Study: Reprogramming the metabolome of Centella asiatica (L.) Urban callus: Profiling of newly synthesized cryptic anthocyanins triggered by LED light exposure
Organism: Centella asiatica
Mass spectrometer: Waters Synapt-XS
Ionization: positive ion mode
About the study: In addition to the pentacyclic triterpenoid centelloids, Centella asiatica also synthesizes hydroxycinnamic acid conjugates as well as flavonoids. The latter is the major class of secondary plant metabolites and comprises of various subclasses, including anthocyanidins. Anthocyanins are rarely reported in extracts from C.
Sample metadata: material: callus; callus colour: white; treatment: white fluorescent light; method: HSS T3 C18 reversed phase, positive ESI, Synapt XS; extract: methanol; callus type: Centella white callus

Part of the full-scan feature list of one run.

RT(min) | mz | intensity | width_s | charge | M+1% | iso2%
1.13 | 343.145 | 3.0e2 | 3 | - | - | -
1.13 | 525.712 | 2.5e2 | 5 | - | - | -
1.13 | 462.228 | 2.2e2 | 4 | - | - | -
1.14 | 527.217 | 3.0e2 | 2 | - | - | -
1.14 | 284.123 | 4.0e2 | 4 | - | - | -
1.15 | 384.116 | 2.7e2 | 4 | - | - | -
1.16 | 204.106 | 3.6e2 | 8 | - | - | -
1.16 | 192.122 | 3.0e2 | 2 | - | - | -
1.16 | 418.173 | 2.7e2 | 3 | - | - | -
1.16 | 158.095 | 2.2e2 | 2 | - | - | -
1.17 | 261.061 | 2.4e2 | 5 | - | - | -
1.17 | 287.079 | 2.3e2 | 3 | - | - | -
1.18 | 146.106 | 3.6e2 | 4 | - | - | -
1.18 | 286.118 | 3.3e2 | 3 | - | - | -
1.18 | 159.090 | 2.4e2 | 1 | - | - | -
1.19 | 461.247 | 4.4e2 | 8 | - | - | -
1.19 | 438.160 | 2.3e2 | 5 | - | - | -
1.20 | 192.124 | 2.8e2 | 2 | - | - | -
1.22 | 176.138 | 4.1e2 | 3 | - | - | -
1.22 | 148.073 | 3.5e2 | 6 | - | - | -
1.22 | 525.211 | 2.2e2 | 2 | - | - | -
1.22 | 233.136 | 2.3e2 | 2 | - | - | -
1.22 | 180.101 | 2.2e2 | 4 | - | - | -
1.23 | 362.183 | 2.6e2 | 3 | - | - | -
1.24 | 289.080 | 2.7e2 | 4 | - | - | -
1.24 | 418.172 | 2.2e2 | 3 | - | - | -
1.24 | 259.114 | 4.2e2 | 8 | - | - | -
1.24 | 432.211 | 3.8e2 | 8 | - | - | -
1.24 | 281.095 | 3.4e2 | 13 | - | - | -
1.24 | 291.155 | 2.7e2 | 6 | - | - | -
1.24 | 183.094 | 2.3e2 | 2 | - | - | -
1.24 | 308.121 | 2.2e2 | 3 | - | - | -
1.24 | 273.104 | 2.2e2 | 3 | - | - | -
1.25 | 286.119 | 3.3e2 | 8 | - | - | -
1.25 | 176.133 | 3.6e2 | 3 | - | - | -
1.26 | 235.141 | 2.6e2 | 5 | - | - | -
1.26 | 490.214 | 3.2e2 | 3 | - | - | -
1.27 | 176.140 | 2.8e2 | 3 | - | - | -
1.27 | 211.573 | 2.6e2 | 4 | - | - | -
1.27 | 533.206 | 3.4e2 | 4 | - | - | -
